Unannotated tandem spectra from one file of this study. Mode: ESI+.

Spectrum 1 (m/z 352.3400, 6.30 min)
> 25 %: 99.0632 100.0613 113.0818 115.0955 127.0925 199.1889 311.3148 311.3176 312.3138 329.3262

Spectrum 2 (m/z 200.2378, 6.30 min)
> 25 %: 200.2385 200.2407
≤ 25 %: 114.1295 117.1441

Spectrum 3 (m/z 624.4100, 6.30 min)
> 25 %: 102.0694 103.0392 133.0870 133.0888 294.2001 325.1982 363.9082 374.2482 451.9630 531.6526

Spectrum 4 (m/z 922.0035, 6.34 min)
> 25 %: 922.0112
≤ 25 %: 441.6815 674.5480 702.5697 849.3245 862.5423

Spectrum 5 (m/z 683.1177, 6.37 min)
> 25 %: 102.0694 109.0781 177.1147 275.8579 359.2387 423.2336 424.9877 447.0246 528.8289 683.1201

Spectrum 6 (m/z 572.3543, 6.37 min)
> 25 %: 103.0392 109.0781 133.0870 133.0888 294.8645 324.2130 339.2244 390.2389 392.2456 409.9295

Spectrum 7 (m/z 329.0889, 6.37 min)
> 25 %: 197.9997 202.0134 231.0717 236.1024 246.7856 246.7881 301.0976 301.1003 302.1844 329.0883

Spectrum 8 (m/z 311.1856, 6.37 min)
> 25 %: 116.0571 117.0705 209.1161 209.1230 237.1136 237.1161 238.1124 255.1694 265.1812 265.1864

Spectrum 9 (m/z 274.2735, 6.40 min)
> 25 %: 274.2723 274.2749 274.2775
≤ 25 %: 99.1167 256.2687 256.2813

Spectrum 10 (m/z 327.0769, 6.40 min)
> 25 %: 98.9893 327.0760 327.0818
≤ 25 %: 179.0675 232.9130 253.1364 274.8536 299.0828 299.0855 299.0883

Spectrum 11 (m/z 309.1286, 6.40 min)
> 25 %: 309.1299 309.1327
≤ 25 %: 186.8475 225.8599 229.0415 237.1185 248.7805 293.1385 309.1244 309.1272

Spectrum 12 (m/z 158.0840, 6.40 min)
> 25 %: 113.0432 115.0548 115.0565 130.0671 140.0524 141.0603 158.0820 158.0840 158.0860 158.0880

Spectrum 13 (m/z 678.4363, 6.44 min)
> 25 %: 102.0710 133.0870 133.0888 133.0924 177.1063 219.1444 401.2192 434.0102 569.7054 678.4321

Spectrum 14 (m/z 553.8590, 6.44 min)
> 25 %: 101.0645 103.0408 133.0870 243.1523 248.1653 272.1722 299.8622 348.7289 383.2436 427.3006

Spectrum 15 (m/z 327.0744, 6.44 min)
> 25 %: 327.0760 327.0789
≤ 25 %: 102.0455 109.1028 138.9996 208.8694 244.0648 244.7887 244.8604 287.0933

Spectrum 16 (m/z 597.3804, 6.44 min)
> 25 %: 102.0678 102.0694 147.1034 301.1936 301.9537 315.8818 350.9782 367.2015 502.0383 588.7245

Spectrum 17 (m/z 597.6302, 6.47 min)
> 25 %: 103.0392 103.0408 124.0820 133.0870 297.1810 320.2049 359.2297 430.0129 464.3084 471.9603

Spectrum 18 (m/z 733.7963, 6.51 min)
> 25 %: 101.0597 102.0694 133.0870 146.0969 358.2330 585.7069 731.8156 732.1320 732.1448 732.1619

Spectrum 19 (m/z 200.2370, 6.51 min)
> 25 %: 200.2363 200.2385 200.2407
≤ 25 %: 116.1473 117.1475

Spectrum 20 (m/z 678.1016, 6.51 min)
> 25 %: 102.0678 102.0694 103.0392 103.0408 131.0910 133.0870 133.0888 250.1558 318.1947 455.8111

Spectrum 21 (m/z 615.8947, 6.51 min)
> 25 %: 102.0694 117.0911 191.0987 278.6919 294.6882 312.8558 322.8543 353.8944 574.3391 614.1225

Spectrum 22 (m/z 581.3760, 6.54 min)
> 25 %: 102.0694 103.0376 195.1085 266.9133 310.1950 310.2033 311.1866 364.2429 384.9005 394.2512

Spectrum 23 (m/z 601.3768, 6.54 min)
> 25 %: 131.0892 133.0870 316.1852 383.6583 395.0423 396.8567 417.2794 427.2777 429.7475 446.8776

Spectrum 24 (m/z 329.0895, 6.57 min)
> 25 %: 329.0911 329.0940
≤ 25 %: 101.0422 129.0598 130.0346 132.0480 219.0953 219.1047 287.0852 313.0767

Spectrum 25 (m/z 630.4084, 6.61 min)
> 25 %: 102.0694 133.0870 319.2244 359.2357 365.8915 380.7388 440.5331 477.9527 584.0445 620.5932

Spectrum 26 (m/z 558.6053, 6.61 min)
> 25 %: 109.0797 133.0870 146.0969 217.1256 220.1515 258.1619 294.7045 319.1849 354.2334 398.2556

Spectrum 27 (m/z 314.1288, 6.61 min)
> 25 %: 297.1047 297.1075 314.1317
≤ 25 %: 143.0757 158.0840 158.0860 297.1020 298.1052 298.1107 314.1289

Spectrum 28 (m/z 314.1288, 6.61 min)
> 25 %: 314.1289 314.1317
≤ 25 %: 143.0757 143.0776 297.1020 297.1047 297.1075 298.1080 298.1107 312.1156

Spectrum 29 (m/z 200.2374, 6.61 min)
> 25 %: 200.2363 200.2385 200.2407
≤ 25 %: 116.1439

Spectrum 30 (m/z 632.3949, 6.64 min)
> 25 %: 101.0629 102.0678 117.0552 177.1126 327.8625 363.2423 373.9120 398.4764 513.5759 583.1130

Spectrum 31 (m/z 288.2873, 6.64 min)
> 25 %: 247.1357 288.2914
≤ 25 %: 98.0607 105.0719 270.2802

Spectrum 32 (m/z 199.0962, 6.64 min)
> 25 %: 116.1439 116.1456 116.1473
≤ 25 %: 116.3552

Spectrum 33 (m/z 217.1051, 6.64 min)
> 25 %: 217.1046 217.1069
≤ 25 %: 116.9355 118.9227 130.9336 140.9346 155.0803 156.9496 172.9605 175.1119

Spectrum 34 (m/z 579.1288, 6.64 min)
> 25 %: 115.0769 133.0870 133.0888 302.6956 346.9841 395.7556 430.6882 479.0381 509.7975 545.3563

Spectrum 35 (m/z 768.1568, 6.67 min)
> 25 %: 102.0710 103.0793 109.0781 125.0874 129.0939 611.3921 723.4479 762.4780 765.8242 766.1566

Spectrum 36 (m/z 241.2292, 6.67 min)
> 25 %: 97.9715 130.1572 130.1626 241.2291

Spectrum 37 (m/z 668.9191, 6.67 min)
> 25 %: 102.0694 103.0408 328.8819 392.7560 401.9317 406.7617 424.2746 435.7897 664.4323 667.1887

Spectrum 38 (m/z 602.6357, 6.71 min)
> 25 %: 102.0694 173.1164 177.1126 177.1168 221.1397 319.8770 324.7254 331.2504 334.8727 431.1343

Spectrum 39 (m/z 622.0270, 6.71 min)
> 25 %: 622.0231 622.0270 622.0309 622.0349
≤ 25 %: 125.0096 244.1685 429.8720 463.8216 492.7763 562.7338

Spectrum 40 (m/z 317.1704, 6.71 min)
> 25 %: 120.9771 139.0778 299.1593 299.1621 299.1648 299.1675 299.1703
≤ 25 %: 101.0613 136.9910 169.1268

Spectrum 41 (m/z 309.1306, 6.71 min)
> 25 %: 184.8333 309.1299 309.1327
≤ 25 %: 98.9783 119.0900 151.0801 190.0494 225.9074 291.1587 309.1272

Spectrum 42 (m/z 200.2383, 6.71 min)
> 25 %: 200.2385 200.2407
≤ 25 %: 116.1456

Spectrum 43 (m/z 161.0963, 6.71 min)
> 25 %: 117.0705 117.0723 146.0721 161.0985
≤ 25 %: 103.0601 107.0526 118.0420 122.0729 127.0569 128.0618

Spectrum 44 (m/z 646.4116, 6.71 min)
> 25 %: 102.0694 129.0903 131.0729 133.0870 133.0888 154.1058 177.1147 191.1293 280.1923 288.8524

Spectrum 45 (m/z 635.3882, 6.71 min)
> 25 %: 133.0870 308.2026 313.7089 333.8902 344.8943 359.2417 426.9185 452.2956 476.3028 482.0381

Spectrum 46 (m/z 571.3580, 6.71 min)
> 25 %: 102.0694 133.0888 134.0879 288.1572 321.0226 343.9910 348.8292 407.9354 417.2794 439.7805

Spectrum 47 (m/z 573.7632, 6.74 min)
> 25 %: 133.0888 147.1053 216.1185 277.1665 287.1816 287.7041 354.7481 395.0015 401.9888 476.0304

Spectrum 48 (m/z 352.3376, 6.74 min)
> 25 %: 97.1038 99.0632 111.1176 113.1356 127.0961 143.1267 195.2100 311.3148 311.3176
≤ 25 %: 128.0975

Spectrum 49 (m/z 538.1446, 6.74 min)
> 25 %: 133.0888 221.1303 222.8019 291.1991 319.0099 330.1814 338.7298 368.9782 382.2728 477.9838

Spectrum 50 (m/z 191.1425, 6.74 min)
> 25 %: 115.0565 117.0740 191.1424 191.1446
≤ 25 %: 97.0679 129.0723 131.0873 133.1052 135.0815 136.0825

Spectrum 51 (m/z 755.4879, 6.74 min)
> 25 %: 95.0760 102.0678 109.0781 124.0837 125.0856 133.0888 221.1444 391.2604 535.6865 755.4862

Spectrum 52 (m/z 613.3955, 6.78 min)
> 25 %: 102.0694 124.0837 133.0870 235.1588 285.8683 309.2105 335.2314 431.0392 474.0568 501.8330

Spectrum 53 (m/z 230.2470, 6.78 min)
> 25 %: 230.2509
≤ 25 %: 212.2379 212.2402 212.2425

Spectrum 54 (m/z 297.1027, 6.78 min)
> 25 %: 297.1020 297.1047
≤ 25 %: 103.0392 114.9176 140.9177 252.0840 255.0104 268.0997 269.1123 280.0786

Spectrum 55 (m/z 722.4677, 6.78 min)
> 25 %: 101.0581 102.0694 146.0950 153.1050 249.1620 347.2372 428.0326 431.2721 548.6123 673.7643

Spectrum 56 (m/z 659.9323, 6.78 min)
> 25 %: 102.0678 102.0694 124.0820 133.0870 133.0888 133.0906 191.1293 320.9660 431.2787 647.1046

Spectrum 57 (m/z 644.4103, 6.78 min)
> 25 %: 109.0748 129.0921 133.0870 133.0888 149.0880 305.2110 416.0794 439.9595 442.2961 497.0829

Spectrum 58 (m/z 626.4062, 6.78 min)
> 25 %: 102.0694 177.1147 250.8336 285.8656 296.8542 318.8829 328.8819 344.8239 402.9398 413.2444

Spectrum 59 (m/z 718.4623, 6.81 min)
> 25 %: 102.0694 133.0870 133.0888 153.1030 305.2082 364.9973 531.6453 565.5977 573.0370 716.4602

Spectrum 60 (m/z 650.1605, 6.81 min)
> 25 %: 109.0764 133.0870 133.0888 288.8524 336.7927 357.9908 362.2251 365.2268 392.2550 394.7660

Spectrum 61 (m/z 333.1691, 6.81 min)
> 25 %: 333.1658 333.1687 333.1716
≤ 25 %: 198.0575 250.7835 251.1290 278.1092 293.0763 293.0871 311.0779

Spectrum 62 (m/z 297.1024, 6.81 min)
> 25 %: 297.1047
≤ 25 %: 98.9767 158.9336 196.8584 203.0772 217.0907 240.0867 243.0586 252.0840 297.1020

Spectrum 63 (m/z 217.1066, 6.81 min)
> 25 %: 217.1069 217.1093
≤ 25 %: 99.0003 139.8990 155.0725 176.9360 217.1046

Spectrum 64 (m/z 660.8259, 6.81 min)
> 25 %: 102.0678 111.0509 124.0820 133.0870 133.0888 176.1234 295.2065 328.2145 363.9987 569.8676

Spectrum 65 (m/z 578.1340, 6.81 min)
> 25 %: 102.0710 109.0764 117.0928 133.0851 133.0870 153.1050 177.1126 177.1147 305.1861 361.2332

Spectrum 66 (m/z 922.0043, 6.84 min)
> 25 %: 922.0064 922.0112 922.0160
≤ 25 %: 204.0896 698.4708 762.4256 774.3491 806.7784 831.5131 921.9920

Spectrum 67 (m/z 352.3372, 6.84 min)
> 25 %: 99.0632 99.0679 153.1636 161.1366 171.1551 311.3093 311.3120 311.3148 311.3176 329.3234

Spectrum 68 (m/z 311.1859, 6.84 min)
> 25 %: 209.1207 237.1136 237.1161
≤ 25 %: 107.0509 109.0302 111.0443 111.0460 209.1161 209.1184 255.1265

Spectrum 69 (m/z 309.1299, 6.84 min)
> 25 %: 107.0493 135.0429 153.0561 209.1161 209.1184 209.1207 209.1230 237.1136 237.1161 309.1327

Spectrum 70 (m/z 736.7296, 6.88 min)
> 25 %: 101.0597 102.0678 102.0694 131.0855 133.0888 177.1147 382.2574 419.2670 603.3849 729.2443

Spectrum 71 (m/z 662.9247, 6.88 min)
> 25 %: 133.0906 177.1147 212.1343 221.1444 290.8406 298.1953 377.2348 430.6816 511.5795 524.0646

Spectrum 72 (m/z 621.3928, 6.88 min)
> 25 %: 102.0678 133.0870 133.0888
≤ 25 %: 102.0694 102.0710 124.0855 197.1312 341.9746 400.9914 616.7962

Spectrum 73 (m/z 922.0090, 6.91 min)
> 25 %: 696.4717 922.0064 922.0112 922.0160 922.0208
≤ 25 %: 580.7952 597.5416 738.4481 861.5355 871.3270

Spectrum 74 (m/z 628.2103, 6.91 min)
> 25 %: 102.0678 102.0694 124.0837 133.0870 133.0888 319.2188 392.2550 418.5102 544.6037 625.0062

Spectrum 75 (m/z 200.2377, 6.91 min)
> 25 %: 200.2385 200.2407
≤ 25 %: 116.1439 116.1456 116.1473

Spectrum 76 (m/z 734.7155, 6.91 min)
> 25 %: 109.0764 117.0962 129.0921 131.0693 133.0888 247.1556 302.6984 389.2406 725.1491 732.6922

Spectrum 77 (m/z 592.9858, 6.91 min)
> 25 %: 102.0662 102.0678 103.0376 103.0424 278.8476 380.0053 383.2498 398.4260 421.2755 472.5647

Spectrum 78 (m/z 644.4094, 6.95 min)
> 25 %: 102.0710 133.0888 213.1436 227.1418 272.6964 323.1866 375.2455 377.2502 382.7457 409.8783

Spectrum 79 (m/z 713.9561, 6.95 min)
> 25 %: 102.0694 133.0851 133.0888 155.0154 323.8830 358.2420 387.2603 432.9705 697.6024 711.1447

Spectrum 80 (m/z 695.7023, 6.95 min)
> 25 %: 129.0921 133.0870 133.0906 298.8642 372.2424 398.0223 429.3086 462.9576 563.7089 655.4120

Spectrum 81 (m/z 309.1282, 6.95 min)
> 25 %: 107.0869 134.9787 184.8354 186.8324 225.8599 245.8704

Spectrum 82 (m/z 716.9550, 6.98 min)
> 25 %: 102.0646 102.0694 102.0710 103.0761 124.0820 133.0888 146.0969 302.1872 347.2078 421.2788

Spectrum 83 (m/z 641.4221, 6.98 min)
> 25 %: 102.0694 115.0548 133.0870 133.0888 325.2125 357.9818 375.2394 435.4335 638.6504 641.4209

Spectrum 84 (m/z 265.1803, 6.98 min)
> 25 %: 265.1812 265.1838
≤ 25 %: 95.0868 105.0703 107.0885 184.8311 184.8333 189.1312 235.1322 265.1786

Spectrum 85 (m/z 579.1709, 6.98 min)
> 25 %: 102.0678 102.0694 133.0888 146.0969 288.6913 295.8694 313.1857 388.2529 473.7850 526.3243

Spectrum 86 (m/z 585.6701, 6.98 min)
> 25 %: 286.1836 330.2101 504.6158 560.8499 574.6647 574.9868 580.3307 580.6733 581.9802 581.9955

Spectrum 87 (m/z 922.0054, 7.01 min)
> 25 %: 922.0016 922.0064 922.0112 922.0160
≤ 25 %: 209.0979 725.6812 788.4271 793.3200 816.3900 921.9968

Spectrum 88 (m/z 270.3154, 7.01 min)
> 25 %: 270.3165 270.3191
≤ 25 %: 186.2216 186.2238 186.2281 187.2257 228.2363

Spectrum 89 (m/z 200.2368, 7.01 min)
> 25 %: 200.2385 200.2407
≤ 25 %: 116.1439 116.1473 116.1507

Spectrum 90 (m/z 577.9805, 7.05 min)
> 25 %: 124.0802 162.1130 175.1328 177.1147 217.1256 239.1425 322.7039 351.4254 393.7619 547.3324

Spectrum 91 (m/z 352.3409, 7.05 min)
> 25 %: 99.0632 115.0955 227.2251 241.2389 311.3148 311.3176 311.3316 312.3082 329.3234 331.3310

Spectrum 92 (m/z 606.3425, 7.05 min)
> 25 %: 97.1038 109.0731 251.1591 553.3008 553.3120 571.3057 571.3095 571.3171 572.3147 572.3185

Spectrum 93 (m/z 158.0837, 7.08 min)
> 25 %: 103.0552 113.0398 115.0531 115.0582 129.0759 130.0653 140.0486 141.0584 143.0738
≤ 25 %: 155.0626

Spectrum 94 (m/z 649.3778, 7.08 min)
> 25 %: 102.0678 124.0820 273.8380 322.7124 322.8770 379.2571 384.0112 412.2396 416.2761 516.3479

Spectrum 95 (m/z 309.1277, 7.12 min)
> 25 %: 309.1299
≤ 25 %: 123.0140 178.9681 184.8333 188.8314 222.0831 225.8599 240.0867 248.8055 250.8036

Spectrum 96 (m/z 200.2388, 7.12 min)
> 25 %: 200.2385 200.2407
≤ 25 %: 116.1439 116.1456

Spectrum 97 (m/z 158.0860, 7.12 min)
> 25 %: 102.0455 103.0520 103.0552 115.0531 115.0548 117.0603 130.0671 131.0711 158.0860 158.0900

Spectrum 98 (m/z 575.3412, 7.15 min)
> 25 %: 97.1022 125.0980 125.0998 171.1054 369.2302 387.2416 539.3135 539.3245 539.3282 557.3375

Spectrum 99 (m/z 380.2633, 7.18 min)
> 25 %: 101.0597 101.0613 101.0629 173.1185 173.1206 173.1226 174.1221
≤ 25 %: 145.1263 173.1164 245.1795

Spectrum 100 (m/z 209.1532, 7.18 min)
> 25 %: 124.0538 137.0631
≤ 25 %: 95.0498 96.0632 107.0509 107.0853 111.0476 111.0559 123.0421 125.0626

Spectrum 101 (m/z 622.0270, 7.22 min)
> 25 %: 622.0191 622.0270 622.0309 622.0349
≤ 25 %: 105.9875 145.0216 495.8752 507.5664 532.8301 605.6851

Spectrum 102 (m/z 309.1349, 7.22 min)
> 25 %: 309.1327 309.1355 309.1383
≤ 25 %: 115.0531 116.9304 136.0788 221.0998 222.9930 226.8204 250.8061

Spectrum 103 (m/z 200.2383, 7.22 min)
> 25 %: 200.2385 200.2407
≤ 25 %: 116.1439 116.1456 116.1473 117.1492

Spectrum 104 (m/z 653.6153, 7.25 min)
> 25 %: 270.3191
≤ 25 %: 271.3099 271.3203

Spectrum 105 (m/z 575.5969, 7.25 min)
> 25 %: 270.3191
≤ 25 %: 271.3203

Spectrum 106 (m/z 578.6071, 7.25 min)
> 25 %: 270.3191 271.3203
≤ 25 %: 186.2238 272.3208 272.3260 576.6097

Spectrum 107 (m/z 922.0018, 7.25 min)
> 25 %: 922.0064 922.0112
≤ 25 %: 648.4801 685.6378 699.5320 804.5851 870.4968 897.3939 905.6784 922.0016

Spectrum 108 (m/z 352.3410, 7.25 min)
> 25 %: 100.0692 111.1192 113.0785 127.0943 129.1136 141.1110 271.2657 311.3120 311.3148
≤ 25 %: 97.1022

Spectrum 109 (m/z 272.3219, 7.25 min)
> 25 %: 272.3234
≤ 25 %: 186.2259 187.2257 270.3165

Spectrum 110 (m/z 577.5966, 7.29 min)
> 25 %: 270.3165 270.3191 271.3256
≤ 25 %: 186.2238 270.3139 271.3151 271.3203 271.3229

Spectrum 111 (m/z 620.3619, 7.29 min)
> 25 %: 97.1053 125.0962 171.1034 397.2251 397.2314 415.2353 416.2406 567.3203 585.3360 603.3383

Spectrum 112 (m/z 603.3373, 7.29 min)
> 25 %: 97.1022 107.0885 125.0998 227.1275 397.2251 415.2353 567.3203 568.3257 585.3284
≤ 25 %: 397.2314

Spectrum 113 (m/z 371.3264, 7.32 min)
> 25 %: 268.2653 268.2679
≤ 25 %: 95.0868 99.1198 109.1012 268.2627 269.2627 269.2653 269.2679 269.2731

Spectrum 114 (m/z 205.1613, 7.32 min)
> 25 %: 105.0703 147.0823 205.1588 205.1611 205.1633
≤ 25 %: 95.0853 103.0536 126.0915 146.0740 159.1169

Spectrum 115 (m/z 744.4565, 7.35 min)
> 25 %: 105.0703 105.0719 744.4465 744.4508 744.4551 744.4594 744.4637
≤ 25 %: 105.0735 133.0906 166.0948

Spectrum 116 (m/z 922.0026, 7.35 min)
> 25 %: 922.0016 922.0112 922.0160
≤ 25 %: 99.0443 177.1042 428.6769 697.5607 700.5313 702.6535 921.9968

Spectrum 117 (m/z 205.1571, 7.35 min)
> 25 %: 117.0723 205.1611
≤ 25 %: 95.0868 103.0536 119.0882 123.0824 129.0670 146.1065 161.1326 205.1566

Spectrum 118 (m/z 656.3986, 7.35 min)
> 25 %: 105.0719 656.3996 656.4036
≤ 25 %: 105.0703 271.1694 354.2393 387.2541 639.3814 656.3915 656.4077

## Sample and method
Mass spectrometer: timsTOF fleX
This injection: method: timsTOF fleX; run type: blank
Data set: TIMSCONVERT Raw Data LC-TIMS-MS/MS MALDI-TIMS-qTOF-DD MAALDI-TIMS-qTOF-IMS
MassIVE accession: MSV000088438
